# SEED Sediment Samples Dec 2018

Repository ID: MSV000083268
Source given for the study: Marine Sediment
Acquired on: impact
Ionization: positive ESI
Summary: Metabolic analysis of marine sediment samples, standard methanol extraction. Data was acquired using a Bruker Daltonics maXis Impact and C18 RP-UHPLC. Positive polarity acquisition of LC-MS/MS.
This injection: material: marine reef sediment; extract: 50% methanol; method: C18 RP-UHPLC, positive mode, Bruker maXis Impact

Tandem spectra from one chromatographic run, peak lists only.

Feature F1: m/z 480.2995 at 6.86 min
BIG PEAKS (above 20% of base peak) at m/z 81.0743,109.1005,133.0858,196.0827,307.2595,477.8019,480.2995.

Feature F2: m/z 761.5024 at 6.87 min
BIG PEAKS (above 20% of base peak) at m/z 761.5016.
SMALL PEAKS (below 5%) at m/z 307.2605,308.2723.

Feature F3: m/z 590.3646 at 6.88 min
BIG PEAKS (above 20% of base peak) at m/z 590.3640.
MID-SIZE PEAKS (5-20%) at m/z 307.2631,308.2663.
SMALL PEAKS (below 5%) at m/z 89.0587,133.0856,165.1646,177.1140,195.1217,421.2262,573.3610,587.3498,587.4009,587.8571,588.4215.

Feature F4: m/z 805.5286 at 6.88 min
BIG PEAKS (above 20% of base peak) at m/z 805.5284.
SMALL PEAKS (below 5%) at m/z 805.3821.

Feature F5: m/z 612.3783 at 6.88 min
BIG PEAKS (above 20% of base peak) at m/z 612.3763.
MID-SIZE PEAKS (5-20%) at m/z 307.2657.
SMALL PEAKS (below 5%) at m/z 133.0842,240.1134,325.8184,546.3426.

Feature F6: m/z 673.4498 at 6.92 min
BIG PEAKS (above 20% of base peak) at m/z 673.4487.
MID-SIZE PEAKS (5-20%) at m/z 227.2004.
SMALL PEAKS (below 5%) at m/z 133.0886,307.2584,670.4167.

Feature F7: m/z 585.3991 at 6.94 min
BIG PEAKS (above 20% of base peak) at m/z 227.1998,585.3979.
SMALL PEAKS (below 5%) at m/z 133.0823,228.2054,307.2676,558.0144.

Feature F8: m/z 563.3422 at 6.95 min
BIG PEAKS (above 20% of base peak) at m/z 227.1998,563.3397.
SMALL PEAKS (below 5%) at m/z 89.0584,133.0861,177.1131,228.2035,307.2638,560.3243,560.8337.

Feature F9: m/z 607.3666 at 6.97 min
BIG PEAKS (above 20% of base peak) at m/z 227.1997,519.3129,607.3677.
MID-SIZE PEAKS (5-20%) at m/z 307.2632,527.2945,541.3286,541.8294,549.3047.
SMALL PEAKS (below 5%) at m/z 163.0254,228.2145,233.0612.

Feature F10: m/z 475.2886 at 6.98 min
BIG PEAKS (above 20% of base peak) at m/z 227.2005,475.2876.
MID-SIZE PEAKS (5-20%) at m/z 228.2034.
SMALL PEAKS (below 5%) at m/z 89.0593,472.2782,472.7820.

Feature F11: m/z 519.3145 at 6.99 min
BIG PEAKS (above 20% of base peak) at m/z 227.2006,519.3140.
SMALL PEAKS (below 5%) at m/z 218.0951,228.2028,277.0929,453.2764,461.7622,516.3079,517.3145.

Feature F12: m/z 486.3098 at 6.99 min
BIG PEAKS (above 20% of base peak) at m/z 227.1998.
MID-SIZE PEAKS (5-20%) at m/z 228.2048,453.2735.
